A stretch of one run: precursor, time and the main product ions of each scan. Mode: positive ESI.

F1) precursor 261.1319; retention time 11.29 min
[(102.950, 39), (111.892, 28), (163.144, 41), (164.935, 36), (180.053, 21), (188.935, 62), (190.988, 21), (195.960, 52), (196.958, 34), (197.130, 59), (199.173, 39), (200.127, 56), (203.075, 35), (208.975, 41), (225.840, 32), (233.148, 50), (237.940, 48), (244.118, 15), (259.111, 45), (261.131, 999)]

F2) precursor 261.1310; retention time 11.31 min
[(79.055, 90), (120.080, 30), (134.101, 56), (157.977, 55), (160.101, 56), (168.922, 62), (202.999, 122), (219.933, 74), (220.139, 94), (249.912, 48), (253.876, 51), (259.120, 85), (261.131, 999)]

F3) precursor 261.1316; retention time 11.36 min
[(95.085, 73), (130.058, 34), (177.932, 58), (199.170, 107), (200.919, 52), (227.982, 64), (251.160, 97), (259.110, 82), (261.135, 999)]

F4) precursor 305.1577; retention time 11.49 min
[(111.116, 95), (123.082, 124), (145.055, 132), (150.997, 121), (178.977, 51), (182.904, 117), (213.941, 139), (247.133, 59), (262.031, 117), (263.906, 102), (276.050, 172), (279.190, 113), (280.916, 84), (287.153, 99), (287.224, 70), (302.171, 51), (303.142, 395), (303.278, 66), (305.159, 999)]

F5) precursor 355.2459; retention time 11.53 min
[(95.085, 124), (135.115, 153), (168.176, 113), (188.924, 87), (195.017, 105), (217.189, 47), (277.217, 138), (291.198, 113), (297.031, 62), (326.958, 134), (333.211, 127), (352.172, 91), (353.175, 167), (353.240, 109), (355.245, 999)]

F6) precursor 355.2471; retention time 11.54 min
[(83.087, 112), (85.099, 238), (95.084, 94), (137.102, 133), (159.076, 69), (182.117, 42), (193.120, 127), (202.103, 54), (240.103, 103), (245.097, 66), (254.252, 75), (270.156, 75), (293.307, 36), (299.088, 75), (313.184, 78), (337.345, 85), (353.194, 69), (353.245, 94), (355.247, 999)]

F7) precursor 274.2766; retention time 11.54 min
[(102.089, 90), (121.098, 121), (133.930, 142), (143.083, 125), (148.107, 112), (169.089, 155), (183.115, 237), (191.141, 142), (213.203, 146), (229.139, 121), (244.962, 164), (255.107, 103), (255.154, 121), (257.267, 207), (268.038, 233), (270.730, 168), (270.988, 60), (274.275, 999)]

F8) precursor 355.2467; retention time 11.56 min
[(85.062, 77), (117.070, 149), (121.098, 157), (146.943, 242), (158.107, 60), (176.007, 102), (201.170, 47), (227.039, 89), (230.143, 106), (251.155, 128), (277.246, 217), (282.833, 140), (290.288, 149), (313.134, 128), (315.999, 68), (331.310, 85), (345.961, 77), (350.136, 136), (353.159, 94), (353.189, 132), (355.248, 999)]

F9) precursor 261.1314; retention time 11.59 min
[(167.106, 121), (198.189, 175), (199.139, 46), (204.131, 118), (207.875, 111), (226.888, 93), (231.249, 89), (261.131, 999)]

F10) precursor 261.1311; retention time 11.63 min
[(97.104, 145), (105.068, 85), (227.891, 85), (232.172, 99), (236.889, 120), (242.161, 85), (259.203, 109), (261.131, 999)]

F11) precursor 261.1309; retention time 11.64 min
[(81.071, 134), (123.119, 182), (225.885, 237), (259.122, 118), (261.133, 999)]

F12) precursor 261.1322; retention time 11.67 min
[(115.001, 53), (163.149, 57), (171.041, 38), (186.103, 28), (231.893, 39), (236.864, 39), (241.266, 72), (249.907, 33), (259.114, 113), (259.154, 39), (261.130, 999)]

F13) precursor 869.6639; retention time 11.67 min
[(82.872, 19), (95.082, 15), (115.075, 14), (119.085, 18), (197.915, 14), (229.087, 13), (283.263, 157), (284.267, 73), (311.259, 16), (339.331, 14), (351.754, 14), (375.197, 13), (405.136, 14), (496.748, 21), (533.262, 35), (534.276, 15), (592.276, 46), (593.242, 19), (593.282, 57), (602.259, 15), (642.263, 15), (706.034, 16), (811.452, 14), (865.716, 105), (866.719, 41), (867.579, 14), (867.705, 34), (869.667, 999)]

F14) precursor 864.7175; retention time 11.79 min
[(255.235, 180), (283.265, 999), (284.266, 192), (311.298, 91), (864.716, 400)]

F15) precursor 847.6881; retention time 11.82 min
[(255.232, 82), (283.265, 999), (284.268, 208), (311.296, 120)]

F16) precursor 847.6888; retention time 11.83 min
[(255.233, 117), (283.265, 999), (284.267, 167), (311.295, 81)]

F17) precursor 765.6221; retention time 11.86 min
[(118.089, 14), (133.089, 19), (164.151, 14), (171.121, 14), (179.189, 14), (181.099, 19), (184.090, 17), (199.169, 14), (233.176, 22), (237.219, 16), (279.145, 20), (282.270, 12), (283.266, 60), (306.068, 12), (311.295, 26), (312.330, 18), (367.135, 12), (379.101, 12), (379.282, 12), (513.262, 12), (553.537, 26), (587.985, 12), (685.524, 14), (761.588, 13), (761.648, 14), (763.537, 16), (763.611, 33), (765.618, 999)]

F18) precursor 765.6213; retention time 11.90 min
[(82.067, 11), (83.090, 10), (86.095, 9), (96.052, 9), (97.069, 14), (133.082, 10), (161.109, 9), (165.067, 11), (169.196, 9), (177.003, 10), (203.170, 10), (218.102, 11), (227.213, 11), (283.266, 21), (285.278, 11), (311.295, 29), (312.305, 16), (356.291, 9), (377.129, 9), (422.316, 10), (428.367, 9), (439.467, 9), (442.826, 10), (723.669, 11), (736.697, 13), (762.567, 11), (762.683, 10), (765.622, 999)]

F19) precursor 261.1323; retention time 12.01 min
[(81.076, 53), (121.099, 53), (202.112, 56), (236.887, 62), (240.179, 70), (241.863, 47), (246.208, 49), (259.120, 73), (259.287, 64), (261.132, 999)]

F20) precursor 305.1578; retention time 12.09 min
[(251.199, 55), (301.338, 59), (303.145, 603), (303.200, 45), (303.284, 87), (303.313, 66), (305.158, 999)]

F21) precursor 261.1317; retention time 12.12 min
[(82.074, 44), (93.072, 52), (238.893, 41), (259.114, 48), (261.130, 999)]

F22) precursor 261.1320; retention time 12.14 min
[(87.043, 72), (124.086, 83), (246.114, 88), (249.155, 41), (250.278, 96), (261.130, 999)]

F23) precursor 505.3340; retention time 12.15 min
[(81.066, 89), (88.023, 152), (91.019, 124), (112.038, 111), (129.060, 133), (130.049, 323), (130.085, 95), (135.083, 117), (145.057, 111), (162.023, 117), (191.048, 999), (191.943, 98), (192.050, 165), (192.072, 130), (193.047, 86), (215.137, 133), (306.299, 76), (313.273, 228), (342.393, 108), (345.942, 76), (402.310, 225), (404.302, 111), (406.066, 101), (426.209, 98), (430.309, 95), (496.230, 76), (502.440, 98), (505.333, 431)]

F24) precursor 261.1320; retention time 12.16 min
[(120.989, 55), (199.169, 55), (231.906, 83), (259.212, 51), (261.132, 999)]

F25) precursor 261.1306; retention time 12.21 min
[(80.948, 65), (124.083, 41), (147.079, 65), (236.856, 54), (259.111, 182), (259.287, 70), (261.129, 999)]

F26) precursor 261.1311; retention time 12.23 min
[(125.082, 101), (251.411, 101), (261.134, 999)]

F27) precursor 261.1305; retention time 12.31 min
[(85.103, 62), (159.188, 77), (231.899, 82), (236.882, 82), (259.110, 136), (261.129, 999)]

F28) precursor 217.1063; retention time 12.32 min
[(143.107, 143), (156.070, 172), (217.106, 999)]

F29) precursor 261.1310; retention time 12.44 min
[(86.097, 106), (123.116, 116), (194.093, 144), (231.898, 82), (232.899, 100), (236.880, 118), (258.861, 39), (259.259, 90), (261.131, 999)]

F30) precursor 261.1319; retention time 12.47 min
[(76.072, 58), (149.098, 64), (185.210, 46), (187.922, 68), (198.898, 50), (214.016, 54), (226.896, 46), (235.801, 78), (236.888, 139), (259.110, 80), (261.132, 999)]

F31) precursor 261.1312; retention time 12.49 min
[(85.075, 63), (123.117, 46), (135.064, 66), (208.887, 32), (219.143, 76), (226.893, 54), (236.892, 42), (238.975, 42), (243.137, 54), (254.905, 25), (259.120, 39), (261.131, 999)]

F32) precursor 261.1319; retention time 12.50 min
[(80.949, 95), (132.972, 92), (201.089, 89), (205.880, 92), (225.884, 60), (261.134, 999)]

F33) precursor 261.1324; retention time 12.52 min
[(80.946, 62), (82.991, 77), (174.929, 31), (188.950, 31), (199.174, 40), (214.929, 65), (236.882, 77), (244.096, 83), (259.119, 52), (261.130, 999)]

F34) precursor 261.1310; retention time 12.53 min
[(125.080, 97), (133.966, 86), (158.987, 88), (171.112, 59), (184.104, 66), (189.172, 50), (192.926, 52), (197.898, 109), (208.767, 29), (208.885, 170), (225.878, 41), (239.885, 29), (254.876, 50), (259.108, 27), (261.130, 999)]

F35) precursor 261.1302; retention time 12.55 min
[(144.856, 78), (191.875, 90), (208.877, 78), (229.145, 96), (249.909, 74), (259.105, 71), (261.129, 999)]

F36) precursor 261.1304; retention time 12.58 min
[(84.081, 146), (190.953, 123), (199.155, 112), (202.108, 157), (226.901, 86), (233.937, 49), (249.908, 165), (259.111, 120), (261.129, 999)]

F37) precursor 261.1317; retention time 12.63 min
[(126.981, 115), (214.927, 159), (237.914, 137), (238.889, 105), (244.090, 105), (244.169, 119), (247.896, 47), (249.910, 137), (261.133, 999)]

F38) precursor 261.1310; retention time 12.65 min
[(79.055, 124), (118.945, 124), (153.991, 116), (171.000, 112), (179.054, 95), (187.008, 158), (190.879, 112), (200.855, 70), (205.941, 191), (214.018, 108), (220.894, 108), (225.878, 120), (226.894, 75), (236.876, 149), (244.902, 58), (261.134, 999)]

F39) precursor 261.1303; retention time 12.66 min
[(102.093, 115), (135.959, 49), (186.940, 136), (189.863, 136), (208.884, 136), (209.990, 123), (210.877, 58), (215.919, 82), (218.864, 107), (220.885, 127), (224.880, 132), (226.889, 271), (235.906, 127), (236.881, 107), (237.937, 127), (249.145, 70), (259.111, 140), (261.128, 999)]

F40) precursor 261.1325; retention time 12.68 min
[(81.070, 116), (115.962, 83), (175.009, 118), (196.972, 60), (199.066, 35), (205.018, 43), (208.891, 60), (215.898, 128), (222.845, 70), (239.001, 65), (239.937, 63), (254.906, 81), (256.888, 70), (261.130, 999)]

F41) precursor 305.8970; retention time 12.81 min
[(87.042, 177), (112.923, 172), (133.976, 198), (166.141, 286), (170.120, 146), (179.876, 156), (183.901, 151), (196.825, 140), (196.888, 213), (218.918, 234), (220.855, 140), (220.880, 161), (230.867, 156), (231.901, 213), (235.903, 193), (237.874, 343), (241.872, 218), (249.872, 229), (253.880, 999), (254.894, 208), (278.892, 156), (281.859, 172), (281.890, 312), (282.860, 239), (284.874, 140), (298.920, 166), (298.975, 156), (300.924, 166)]

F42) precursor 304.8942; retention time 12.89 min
[(84.958, 516), (102.972, 225), (124.085, 258), (125.870, 258), (132.989, 300), (181.039, 250), (190.880, 225), (197.880, 317), (203.939, 283), (208.839, 225), (211.899, 266), (213.888, 233), (248.881, 216), (253.882, 999), (256.884, 216), (256.928, 292), (263.935, 266), (268.878, 300), (276.901, 433), (278.190, 350), (280.857, 308), (280.922, 266), (281.871, 292), (282.888, 408), (286.181, 416), (290.253, 416), (298.878, 775), (303.142, 566)]

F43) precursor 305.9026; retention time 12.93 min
[(128.869, 238), (141.986, 213), (146.986, 270), (151.981, 188), (163.884, 205), (169.975, 205), (173.874, 229), (197.899, 622), (198.849, 270), (198.893, 221), (201.867, 295), (206.914, 336), (213.889, 377), (214.863, 221), (227.032, 311), (241.854, 401), (253.880, 999), (259.127, 213), (263.898, 278), (264.896, 213), (269.901, 500), (271.890, 205), (276.897, 483), (281.877, 524), (282.886, 401), (284.934, 254), (295.141, 254), (303.142, 238)]

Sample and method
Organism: Homo sapiens
Mass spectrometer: maXis
Sample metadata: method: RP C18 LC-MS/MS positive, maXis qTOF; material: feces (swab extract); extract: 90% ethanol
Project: AMG 500 antibiotics 09222016
